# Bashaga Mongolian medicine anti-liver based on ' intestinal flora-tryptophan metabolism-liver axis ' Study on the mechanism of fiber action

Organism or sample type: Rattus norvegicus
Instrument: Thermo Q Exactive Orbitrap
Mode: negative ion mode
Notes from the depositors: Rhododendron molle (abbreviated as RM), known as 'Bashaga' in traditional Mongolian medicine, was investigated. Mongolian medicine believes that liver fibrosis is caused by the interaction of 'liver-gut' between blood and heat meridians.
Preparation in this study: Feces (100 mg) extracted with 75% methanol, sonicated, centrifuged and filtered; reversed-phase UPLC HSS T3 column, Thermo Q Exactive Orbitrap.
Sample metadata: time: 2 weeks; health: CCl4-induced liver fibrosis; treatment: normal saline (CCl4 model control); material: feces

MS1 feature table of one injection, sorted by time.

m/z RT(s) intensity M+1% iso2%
356.0471 318 9.2e4 - -
170.8699 318 8.5e4 - -
573.1963 318 8.3e4 - -
423.1852 318 8.0e4 - -
450.3306 318 7.4e4 - -
158.8456 318 7.4e4 - -
552.2036 318 7.3e4 - -
166.0217 318 5.9e4 - -
439.2708 318 5.6e4 - -
531.2962 318 5.4e4 - -
166.8322 318 4.0e4 - -
159.8858 318 3.2e4 - -
172.8670 318 3.1e4 - -
181.1590 318 2.7e4 - -
233.8080 318 2.7e4 - -
519.3326 321 2.8e5 34 -
393.1951 321 2.2e5 - -
383.2418 321 2.1e5 - -
497.3488 321 2.1e5 - -
285.2071 321 1.9e5 - -
139.8717 321 1.7e5 - -
535.2736 321 1.2e5 - -
523.3096 321 1.1e5 - -
177.0911 321 9.8e4 - -
527.3042 321 4.8e4 - -
593.3344 323 4.4e5 46 -
313.2384 323 3.5e5 - -
549.1038 323 3.0e5 - -
897.4845 323 1.8e5 - -
449.2908 323 1.7e5 - -
505.3539 323 1.7e5 - -
403.2854 323 9.6e4 - -
280.6264 323 8.9e4 - -
605.2755 323 8.0e4 - -
158.9775 323 7.2e4 - -
504.3415 323 6.5e4 - -
557.3693 323 5.1e4 - -
511.3094 323 4.8e4 - -
543.2635 323 4.8e4 - -
231.8102 323 4.2e4 - -
